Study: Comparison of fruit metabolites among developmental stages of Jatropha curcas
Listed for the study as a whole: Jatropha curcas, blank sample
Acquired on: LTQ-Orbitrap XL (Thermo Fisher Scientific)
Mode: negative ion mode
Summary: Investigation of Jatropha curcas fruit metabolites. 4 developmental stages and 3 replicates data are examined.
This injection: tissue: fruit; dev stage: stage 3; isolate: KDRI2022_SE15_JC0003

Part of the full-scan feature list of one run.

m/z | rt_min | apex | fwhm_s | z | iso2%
161.045 | 26.29 | 3.6e6 | 20 | - | -
461.107 | 26.38 | 1.7e6 | 9 | 1 | 2
348.101 | 26.44 | 6.1e6 | 883 | - | -
160.956 | 26.44 | 2.3e6 | 23 | - | -
568.070 | 26.44 | 1.0e6 | 877 | 1 | 67
161.045 | 26.62 | 3.6e6 | 12 | - | -
160.956 | 26.88 | 2.1e6 | 21 | - | -
162.953 | 27.06 | 1.4e6 | 302 | - | -
207.059 | 27.09 | 1.6e6 | 382 | - | -
697.210 | 27.09 | 1.2e6 | 821 | - | -
349.105 | 27.12 | 9.4e5 | 882 | - | -
215.032 | 27.21 | 8.9e5 | 349 | - | -
161.045 | 27.30 | 3.5e6 | 25 | - | -
101.024 | 27.30 | 1.7e6 | 73 | - | -
113.024 | 27.30 | 1.6e6 | 34 | - | -
160.956 | 27.36 | 2.2e6 | 20 | - | -
180.059 | 27.62 | 8.6e5 | 12 | - | -
162.953 | 27.77 | 1.4e6 | 55 | - | -
160.956 | 27.83 | 2.3e6 | 23 | - | -
101.024 | 28.04 | 1.6e6 | 21 | - | -
179.056 | 28.09 | 1.7e7 | 97 | - | -
161.045 | 28.09 | 3.5e6 | 21 | - | -
160.956 | 28.21 | 2.4e6 | 66 | - | -
225.061 | 28.24 | 2.8e7 | 80 | - | -
162.953 | 28.54 | 1.3e6 | 32 | - | -
230.986 | 28.57 | 1.7e6 | 14 | 1 | -
294.981 | 28.57 | 1.5e6 | 14 | 1 | -
226.064 | 28.63 | 2.2e6 | 340 | 1 | -
113.024 | 28.86 | 1.6e6 | 83 | - | -
179.056 | 28.92 | 1.7e7 | 43 | - | -
161.045 | 28.92 | 3.7e6 | 55 | - | -
161.045 | 29.28 | 3.4e6 | 14 | - | -
179.056 | 29.37 | 1.5e7 | 11 | - | -
113.024 | 29.48 | 1.7e6 | 61 | - | -
179.056 | 29.51 | 1.6e7 | 9 | 1 | 1
161.045 | 29.57 | 3.6e6 | 14 | - | -
101.024 | 29.90 | 1.9e6 | 113 | - | -
327.217 | 30.01 | 1.9e7 | 10 | 1 | 1
676.325 | 30.01 | 1.4e6 | 10 | 1 | 7
655.441 | 30.01 | 1.3e6 | 8 | 1 | 6
507.280 | 30.01 | 9.1e5 | 12 | 1 | -
161.045 | 30.21 | 3.4e6 | 24 | - | -
160.956 | 30.24 | 2.4e6 | 72 | - | -
113.024 | 30.36 | 1.7e6 | 25 | - | -
180.059 | 30.36 | 1.1e6 | 230 | - | -
225.061 | 30.48 | 2.6e7 | 331 | - | -
179.056 | 30.48 | 1.7e7 | 34 | - | -
119.035 | 30.48 | 1.2e6 | 474 | - | -
978.409 | 30.71 | 3.5e6 | 11 | 1 | 13
932.403 | 30.71 | 1.2e6 | 11 | 1 | 18
162.953 | 30.92 | 1.6e6 | 157 | - | -
179.056 | 30.95 | 1.7e7 | 34 | - | -
528.164 | 30.95 | 1.2e6 | 869 | - | -
160.956 | 30.98 | 2.5e6 | 50 | - | -
161.045 | 31.10 | 3.4e6 | 18 | - | -
143.035 | 31.13 | 1.0e6 | 631 | - | -
329.233 | 31.30 | 6.0e6 | 11 | 1 | 1
161.045 | 31.36 | 3.3e6 | 12 | - | -
179.056 | 31.51 | 1.6e7 | 11 | - | -
160.956 | 31.57 | 2.5e6 | 32 | - | -
160.956 | 31.69 | 2.5e6 | 16 | - | -
179.056 | 31.74 | 1.7e7 | 24 | - | -
113.024 | 31.74 | 1.8e6 | 19 | - | -
101.024 | 31.83 | 1.9e6 | 135 | - | -
119.035 | 31.83 | 1.2e6 | 70 | 1 | -
433.235 | 31.95 | 8.7e6 | 98 | 1 | -
344.978 | 32.00 | 1.1e6 | 16 | 1 | -
280.982 | 32.00 | 9.2e5 | 12 | 1 | -
113.024 | 32.12 | 1.8e6 | 28 | - | -
179.056 | 32.15 | 1.6e7 | 56 | - | -
161.045 | 32.15 | 3.5e6 | 91 | - | -
101.024 | 32.35 | 1.9e6 | 12 | - | -
160.956 | 32.47 | 2.5e6 | 11 | - | -
113.024 | 32.53 | 1.8e6 | 34 | - | -
101.024 | 32.56 | 1.9e6 | 26 | - | -
101.024 | 33.32 | 1.9e6 | 23 | - | -
160.956 | 33.35 | 2.7e6 | 53 | - | -
179.056 | 33.44 | 1.6e7 | 48 | - | -
143.035 | 33.47 | 9.5e5 | 311 | - | -
113.024 | 33.59 | 1.5e6 | 12 | - | -
179.056 | 33.74 | 1.4e7 | 9 | 1 | -
101.024 | 33.83 | 2.0e6 | 57 | - | -
113.024 | 33.83 | 1.8e6 | 362 | - | -
341.232 | 33.97 | 1.7e6 | 11 | 1 | -
440.927 | 33.97 | 8.6e5 | 802 | - | -
119.035 | 34.06 | 1.2e6 | 148 | - | -
161.045 | 34.15 | 3.3e6 | 79 | - | -
875.324 | 34.21 | 1.1e6 | 884 | - | -
179.056 | 34.41 | 1.5e7 | 25 | - | -
160.956 | 34.56 | 3.0e6 | 51 | - | -
207.059 | 34.59 | 1.9e6 | 404 | - | -
119.035 | 34.86 | 1.1e6 | 41 | - | -
179.056 | 35.12 | 1.4e7 | 19 | - | -
160.956 | 35.30 | 3.0e6 | 64 | - | -
179.056 | 35.33 | 1.4e7 | 18 | - | -
218.962 | 35.33 | 6.0e6 | 892 | - | -
220.959 | 35.33 | 3.8e6 | 892 | - | -
161.045 | 35.33 | 2.8e6 | 37 | - | -
162.953 | 35.33 | 1.9e6 | 148 | - | -
225.061 | 35.36 | 1.8e7 | 114 | - | -
119.035 | 35.38 | 1.1e6 | 9 | - | -
207.059 | 35.41 | 2.0e6 | 96 | 1 | -
101.024 | 35.44 | 2.0e6 | 174 | - | -
179.056 | 35.50 | 1.4e7 | 41 | - | -
161.045 | 35.77 | 2.6e6 | 7 | - | -
162.953 | 35.83 | 2.0e6 | 74 | - | -
160.956 | 36.06 | 3.0e6 | 34 | - | -
179.056 | 36.15 | 1.3e7 | 45 | - | -
161.045 | 36.15 | 2.8e6 | 34 | - | -
721.362 | 36.41 | 9.0e6 | 9 | 1 | 6
161.045 | 36.41 | 2.7e6 | 22 | - | -
119.035 | 36.50 | 1.2e6 | 249 | - | -
160.956 | 36.53 | 3.1e6 | 21 | - | -
481.256 | 36.62 | 1.0e6 | 24 | 1 | -
251.071 | 36.73 | 3.5e7 | 13 | 1 | 1
503.148 | 36.73 | 7.3e6 | 10 | 1 | 5
600.179 | 36.73 | 1.6e6 | 12 | 1 | 6
287.047 | 36.73 | 1.3e6 | 13 | 1 | 27
471.039 | 36.76 | 1.1e6 | 13 | 1 | 59
293.175 | 36.82 | 8.7e5 | 10 | 1 | -
801.463 | 36.90 | 6.1e6 | 26 | 1 | 3
828.482 | 36.93 | 1.6e6 | 22 | - | -
1114.595 | 36.99 | 3.3e6 | 19 | 1 | 18
765.486 | 37.01 | 5.5e7 | 14 | 1 | 9
811.491 | 37.01 | 3.2e7 | 14 | 1 | 9
985.456 | 37.01 | 5.3e6 | 15 | 1 | 58
721.461 | 37.01 | 5.0e6 | 14 | 1 | 6
803.459 | 37.13 | 1.5e6 | 26 | 1 | -
721.364 | 37.16 | 2.0e6 | 11 | 1 | 8
162.953 | 37.36 | 2.0e6 | 30 | - | -
207.059 | 37.36 | 2.0e6 | 95 | 1 | -
161.045 | 37.54 | 2.3e6 | 50 | - | -
179.056 | 37.69 | 1.2e7 | 51 | - | -
161.045 | 37.72 | 2.5e6 | 46 | - | -
179.056 | 37.89 | 1.2e7 | 21 | - | -
474.261 | 37.89 | 1.1e7 | 12 | 1 | 2
101.024 | 37.95 | 1.7e6 | 30 | - | -
348.101 | 38.07 | 5.1e6 | 904 | - | -
162.953 | 38.10 | 2.0e6 | 26 | - | -
518.250 | 38.21 | 3.5e6 | 12 | 1 | 3
179.056 | 38.39 | 1.1e7 | 30 | - | -
161.045 | 38.39 | 2.3e6 | 118 | - | -
162.953 | 38.45 | 2.0e6 | 12 | - | -
474.261 | 38.57 | 1.1e6 | 11 | 1 | -
723.378 | 38.60 | 1.9e6 | 11 | 1 | 7
593.271 | 38.80 | 1.6e7 | 15 | 1 | 4
179.056 | 38.83 | 1.0e7 | 17 | - | -
445.235 | 38.91 | 2.5e6 | 30 | 1 | -
162.953 | 38.97 | 2.1e6 | 47 | - | -
179.056 | 39.18 | 1.0e7 | 27 | - | -
309.206 | 39.50 | 2.2e6 | 11 | 1 | -
179.056 | 39.53 | 9.3e6 | 12 | - | -
113.024 | 39.83 | 1.2e6 | 7 | - | -
568.070 | 39.83 | 8.3e5 | 730 | 1 | -
160.956 | 39.86 | 3.4e6 | 113 | - | -
113.024 | 39.95 | 1.2e6 | 206 | - | -
119.035 | 40.09 | 9.4e5 | 34 | - | -
1211.647 | 40.15 | 9.4e5 | 13 | 1 | 26
908.543 | 40.18 | 8.9e6 | 13 | 1 | 10
898.515 | 40.18 | 2.1e6 | 14 | 1 | 28
862.538 | 40.18 | 1.3e6 | 13 | 1 | 11
832.528 | 40.18 | 1.1e6 | 13 | 1 | 9
476.277 | 40.51 | 1.3e7 | 14 | 1 | 2
562.313 | 40.62 | 1.0e7 | 16 | 1 | 3
179.056 | 40.68 | 7.9e6 | 14 | - | -
559.310 | 40.80 | 6.4e6 | 11 | 1 | 4
179.056 | 40.86 | 8.0e6 | 7 | - | -
119.035 | 40.86 | 8.7e5 | 224 | - | -
160.956 | 40.89 | 3.4e6 | 9 | - | -
179.056 | 41.15 | 8.0e6 | 12 | - | -
483.271 | 41.23 | 1.1e7 | 33 | 1 | 2
520.266 | 41.26 | 2.3e6 | 14 | 1 | 4
476.277 | 41.32 | 1.4e6 | 12 | 1 | 2
577.267 | 41.35 | 2.3e6 | 16 | 1 | 4
559.311 | 41.44 | 1.8e6 | 10 | 1 | 4
179.056 | 41.58 | 7.7e6 | 114 | - | -
562.313 | 41.58 | 8.5e5 | 16 | 1 | -
293.211 | 41.76 | 1.5e6 | 12 | 1 | -
160.956 | 41.82 | 3.6e6 | 20 | - | -
101.024 | 42.11 | 1.3e6 | 25 | - | -
225.061 | 42.20 | 6.1e6 | 110 | - | -
218.962 | 42.20 | 5.7e6 | 458 | - | -
207.059 | 42.23 | 2.2e6 | 282 | - | -
485.274 | 42.44 | 9.0e5 | 12 | 1 | 3
595.287 | 42.47 | 1.2e7 | 19 | 1 | 4
101.024 | 42.70 | 1.1e6 | 44 | - | -
485.274 | 43.02 | 8.5e5 | 12 | 1 | -
179.056 | 43.11 | 5.8e6 | 9 | - | -
179.056 | 43.20 | 5.8e6 | 21 | - | -
160.956 | 43.23 | 3.8e6 | 86 | - | -
162.953 | 43.53 | 2.5e6 | 138 | - | -
160.956 | 43.85 | 3.6e6 | 11 | - | -
225.061 | 44.00 | 3.9e6 | 64 | - | -
160.956 | 44.29 | 3.9e6 | 11 | - | -
179.056 | 44.44 | 4.6e6 | 76 | - | -
160.956 | 44.44 | 3.8e6 | 12 | - | -
162.953 | 44.44 | 2.5e6 | 42 | - | -
749.531 | 44.59 | 1.3e6 | 515 | - | -
207.059 | 44.73 | 1.8e6 | 12 | - | -
160.956 | 44.82 | 3.8e6 | 16 | - | -
